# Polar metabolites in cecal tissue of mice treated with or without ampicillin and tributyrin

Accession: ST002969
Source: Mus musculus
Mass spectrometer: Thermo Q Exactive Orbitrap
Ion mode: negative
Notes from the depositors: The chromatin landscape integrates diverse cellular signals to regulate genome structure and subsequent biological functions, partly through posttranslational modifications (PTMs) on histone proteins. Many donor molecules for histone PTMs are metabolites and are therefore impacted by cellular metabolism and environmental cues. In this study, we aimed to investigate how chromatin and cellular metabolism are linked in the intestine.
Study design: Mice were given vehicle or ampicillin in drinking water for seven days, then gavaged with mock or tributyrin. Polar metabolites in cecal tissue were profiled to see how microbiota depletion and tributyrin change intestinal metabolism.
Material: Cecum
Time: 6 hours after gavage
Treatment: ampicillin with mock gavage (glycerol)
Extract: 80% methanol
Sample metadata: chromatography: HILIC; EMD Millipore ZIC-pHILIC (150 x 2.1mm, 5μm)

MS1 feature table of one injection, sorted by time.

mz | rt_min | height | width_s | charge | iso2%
635.416 | 2.75 | 9.6e4 | 13 | - | -
638.400 | 2.75 | 8.2e4 | 16 | - | -
774.585 | 2.75 | 7.7e4 | 9 | - | -
856.663 | 2.75 | 7.7e4 | 20 | - | -
701.561 | 2.75 | 7.4e4 | 11 | - | -
729.528 | 2.75 | 5.2e4 | 7 | - | -
649.428 | 2.75 | 4.9e4 | 16 | - | -
782.571 | 2.75 | 4.8e4 | 7 | - | -
638.368 | 2.75 | 4.4e4 | 9 | - | -
91.030 | 2.78 | 3.2e5 | 16 | - | -
253.108 | 2.78 | 9.7e4 | 9 | - | -
118.030 | 2.78 | 9.2e4 | 9 | - | -
200.093 | 2.78 | 4.8e4 | 14 | - | -
94.995 | 2.78 | 3.5e4 | 29 | - | -
719.535 | 2.78 | 2.2e5 | 13 | 1 | -
775.597 | 2.78 | 1.6e5 | 16 | 1 | -
650.441 | 2.78 | 1.0e5 | 11 | - | -
857.675 | 2.78 | 9.8e4 | 13 | - | -
528.274 | 2.78 | 7.1e4 | 7 | - | -
492.242 | 2.78 | 4.5e4 | 13 | - | -
187.097 | 2.81 | 3.0e5 | 11 | 1 | -
169.087 | 2.81 | 2.2e5 | 9 | - | -
333.007 | 2.81 | 1.6e5 | 7 | - | -
353.233 | 2.81 | 1.1e5 | 12 | 1 | -
380.128 | 2.81 | 8.4e4 | 7 | - | -
134.895 | 2.81 | 6.8e4 | 16 | - | -
164.047 | 2.81 | 4.7e4 | 27 | - | -
208.073 | 2.81 | 4.4e4 | 9 | - | -
141.067 | 2.81 | 3.6e4 | 25 | - | -
510.289 | 2.81 | 1.6e5 | 11 | - | -
652.456 | 2.81 | 1.6e5 | 16 | - | -
794.499 | 2.81 | 9.8e4 | 7 | - | -
640.419 | 2.81 | 9.7e4 | 7 | - | -
781.567 | 2.81 | 7.2e4 | 7 | - | -
159.103 | 2.84 | 2.6e5 | 12 | - | -
141.092 | 2.84 | 2.3e5 | 7 | - | -
173.118 | 2.84 | 1.8e5 | 9 | - | -
351.218 | 2.84 | 1.3e5 | 11 | - | -
185.118 | 2.84 | 1.1e5 | 9 | - | -
144.103 | 2.84 | 1.1e5 | 9 | - | -
202.091 | 2.84 | 1.0e5 | 7 | - | -
177.092 | 2.84 | 9.1e4 | 9 | - | -
262.124 | 2.84 | 7.8e4 | 7 | - | -
256.101 | 2.84 | 6.9e4 | 9 | - | -
153.092 | 2.84 | 6.3e4 | 7 | - | -
246.092 | 2.84 | 6.2e4 | 7 | - | -
196.025 | 2.84 | 6.1e4 | 7 | - | -
257.103 | 2.84 | 5.4e4 | 7 | - | -
335.171 | 2.84 | 4.8e4 | 7 | - | -
227.129 | 2.84 | 4.6e4 | 9 | - | -
241.108 | 2.84 | 4.3e4 | 9 | - | -
215.165 | 2.84 | 4.1e4 | 5 | - | -
215.129 | 2.84 | 3.6e4 | 7 | - | -
596.392 | 2.84 | 3.7e5 | 9 | 1 | -
586.317 | 2.84 | 3.6e5 | 9 | - | -
461.249 | 2.84 | 3.5e5 | 5 | 2 | -
470.348 | 2.84 | 3.4e5 | 9 | 1 | -
624.425 | 2.84 | 3.3e5 | 11 | 1 | -
522.356 | 2.84 | 3.2e5 | 11 | 1 | -
594.377 | 2.84 | 3.0e5 | 9 | - | -
582.376 | 2.84 | 2.9e5 | 7 | - | -
468.333 | 2.84 | 2.7e5 | 9 | - | -
592.362 | 2.84 | 2.6e5 | 9 | - | -
751.433 | 2.84 | 2.1e5 | 7 | - | -
608.357 | 2.84 | 1.9e5 | 7 | - | -
518.362 | 2.84 | 1.9e5 | 9 | - | -
445.336 | 2.84 | 1.7e5 | 7 | - | -
520.340 | 2.84 | 1.7e5 | 7 | - | -
593.406 | 2.84 | 1.7e5 | 7 | - | -
622.408 | 2.84 | 1.5e5 | 7 | - | -
614.346 | 2.84 | 1.4e5 | 7 | - | -
546.393 | 2.84 | 1.4e5 | 9 | - | -
461.267 | 2.84 | 1.4e5 | 9 | - | -
493.316 | 2.84 | 1.3e5 | 9 | - | -
509.312 | 2.84 | 1.3e5 | 9 | - | -
628.326 | 2.84 | 1.3e5 | 9 | - | -
610.370 | 2.84 | 1.2e5 | 12 | 1 | -
521.347 | 2.84 | 1.1e5 | 7 | - | -
612.387 | 2.84 | 1.1e5 | 11 | - | -
462.759 | 2.84 | 1.1e5 | 7 | - | -
506.289 | 2.84 | 8.0e4 | 14 | - | -
473.328 | 2.84 | 7.1e4 | 9 | - | -
436.283 | 2.87 | 3.7e5 | 9 | - | -
297.134 | 2.87 | 3.4e5 | 7 | 1 | -
215.092 | 2.87 | 3.3e5 | 7 | - | -
329.233 | 2.87 | 3.2e5 | 9 | 1 | -
168.030 | 2.87 | 2.9e5 | 7 | - | -
68.996 | 2.87 | 2.9e5 | 7 | - | -
255.088 | 2.87 | 2.8e5 | 7 | - | -
182.046 | 2.87 | 2.7e5 | 5 | - | -
202.054 | 2.87 | 2.5e5 | 7 | - | -
127.113 | 2.87 | 2.5e5 | 7 | - | -
157.087 | 2.87 | 2.3e5 | 7 | - | -
101.061 | 2.87 | 2.2e5 | 9 | - | -
328.162 | 2.87 | 2.2e5 | 7 | 2 | -
343.140 | 2.87 | 2.1e5 | 7 | - | -
216.070 | 2.87 | 2.0e5 | 7 | - | -
185.082 | 2.87 | 1.9e5 | 7 | - | -
131.071 | 2.87 | 1.8e5 | 7 | - | -
249.078 | 2.87 | 1.8e5 | 7 | 2 | -
172.098 | 2.87 | 1.6e5 | 9 | - | -
201.077 | 2.87 | 1.6e5 | 9 | - | -
175.097 | 2.87 | 1.6e5 | 7 | - | -
280.122 | 2.87 | 1.6e5 | 7 | - | -
189.113 | 2.87 | 1.6e5 | 7 | - | -
327.218 | 2.87 | 1.6e5 | 9 | 1 | -
228.160 | 2.87 | 1.6e5 | 7 | - | -
185.028 | 2.87 | 1.5e5 | 7 | - | -
375.185 | 2.87 | 1.5e5 | 7 | - | -
261.134 | 2.87 | 1.4e5 | 9 | - | -
207.012 | 2.87 | 1.4e5 | 7 | - | -
149.061 | 2.87 | 1.4e5 | 5 | - | -
214.145 | 2.87 | 1.4e5 | 9 | - | -
110.025 | 2.87 | 1.3e5 | 9 | - | -
127.076 | 2.87 | 1.3e5 | 7 | - | -
291.138 | 2.87 | 1.2e5 | 7 | - | -
288.619 | 2.87 | 1.2e5 | 7 | - | -
207.060 | 2.87 | 1.2e5 | 5 | - | -
155.071 | 2.87 | 1.2e5 | 9 | - | -
234.081 | 2.87 | 1.2e5 | 5 | - | -
143.071 | 2.87 | 1.1e5 | 16 | - | -
234.064 | 2.87 | 1.1e5 | 7 | - | -
279.614 | 2.87 | 1.0e5 | 7 | - | -
199.098 | 2.87 | 1.0e5 | 7 | - | -
331.249 | 2.87 | 9.8e4 | 7 | - | -
171.056 | 2.87 | 9.7e4 | 7 | - | -
183.103 | 2.87 | 9.6e4 | 7 | - | -
229.108 | 2.87 | 9.5e4 | 7 | - | -
217.108 | 2.87 | 9.1e4 | 7 | - | -
213.077 | 2.87 | 8.7e4 | 9 | - | -
201.113 | 2.87 | 8.6e4 | 18 | - | -
152.072 | 2.87 | 8.4e4 | 5 | - | -
360.239 | 2.87 | 8.3e4 | 7 | - | -
283.061 | 2.87 | 8.2e4 | 7 | - | -
199.134 | 2.87 | 7.5e4 | 16 | - | -
243.124 | 2.87 | 7.4e4 | 11 | - | -
203.129 | 2.87 | 6.9e4 | 7 | - | -
325.202 | 2.87 | 6.8e4 | 7 | - | -
289.129 | 2.87 | 6.6e4 | 7 | - | -
285.207 | 2.87 | 6.4e4 | 7 | - | -
200.129 | 2.87 | 6.4e4 | 7 | - | -
227.092 | 2.87 | 6.3e4 | 7 | - | -
241.144 | 2.87 | 5.9e4 | 9 | - | -
161.083 | 2.87 | 5.8e4 | 36 | - | -
274.112 | 2.87 | 5.7e4 | 9 | - | -
262.096 | 2.87 | 5.6e4 | 7 | - | -
345.228 | 2.87 | 5.6e4 | 7 | - | -
99.009 | 2.87 | 5.5e4 | 11 | - | -
277.129 | 2.87 | 5.4e4 | 7 | - | -
243.087 | 2.87 | 5.3e4 | 7 | - | -
211.098 | 2.87 | 4.9e4 | 9 | - | -
140.072 | 2.87 | 4.6e4 | 7 | - | -
206.082 | 2.87 | 4.6e4 | 9 | - | -
125.097 | 2.87 | 4.4e4 | 7 | - | -
437.268 | 2.87 | 4.4e4 | 7 | - | -
238.108 | 2.87 | 4.4e4 | 18 | - | -
197.082 | 2.87 | 4.3e4 | 11 | - | -
229.065 | 2.87 | 4.2e4 | 7 | - | -
287.223 | 2.87 | 4.1e4 | 9 | - | -
213.113 | 2.87 | 4.1e4 | 12 | - | -
291.145 | 2.87 | 3.8e4 | 7 | - | -
79.957 | 2.87 | 3.8e4 | 7 | - | -
127.040 | 2.87 | 3.6e4 | 22 | - | -
229.144 | 2.87 | 3.3e4 | 9 | - | -
590.347 | 2.87 | 3.7e5 | 9 | 1 | -
552.367 | 2.87 | 3.6e5 | 7 | 1 | -
510.253 | 2.87 | 3.5e5 | 7 | 1 | -
460.283 | 2.87 | 3.4e5 | 7 | - | -
645.495 | 2.87 | 3.4e5 | 7 | - | -
444.333 | 2.87 | 3.3e5 | 9 | - | -
511.274 | 2.87 | 3.2e5 | 7 | - | -
482.120 | 2.87 | 3.1e5 | 7 | - | -
528.264 | 2.87 | 3.0e5 | 5 | 1 | -
598.374 | 2.87 | 2.7e5 | 7 | - | -
450.299 | 2.87 | 2.6e5 | 7 | 1 | -
474.262 | 2.87 | 2.6e5 | 7 | - | -
562.315 | 2.87 | 2.5e5 | 9 | 1 | -
496.304 | 2.87 | 2.5e5 | 7 | 1 | -
607.348 | 2.87 | 2.4e5 | 7 | - | -
492.310 | 2.87 | 2.0e5 | 11 | - | -
468.250 | 2.87 | 1.9e5 | 9 | - | -
457.236 | 2.87 | 1.9e5 | 9 | 1 | -
461.288 | 2.87 | 1.9e5 | 7 | - | -
511.328 | 2.87 | 1.8e5 | 9 | - | -
561.251 | 2.87 | 1.8e5 | 7 | - | -
552.332 | 2.87 | 1.7e5 | 9 | - | -
664.420 | 2.87 | 1.7e5 | 7 | - | -
678.399 | 2.87 | 1.7e5 | 11 | 1 | -
578.346 | 2.87 | 1.5e5 | 7 | - | -
497.349 | 2.87 | 1.5e5 | 5 | - | -
479.337 | 2.87 | 1.5e5 | 9 | - | -
531.300 | 2.87 | 1.5e5 | 9 | - | -
609.365 | 2.87 | 1.5e5 | 12 | - | -
550.352 | 2.87 | 1.4e5 | 9 | - | -
459.252 | 2.87 | 1.3e5 | 9 | - | -
534.356 | 2.87 | 1.2e5 | 7 | - | -
550.296 | 2.87 | 1.2e5 | 7 | - | -
639.446 | 2.87 | 1.2e5 | 7 | - | -
490.330 | 2.87 | 1.2e5 | 7 | - | -
460.328 | 2.87 | 1.2e5 | 7 | - | -
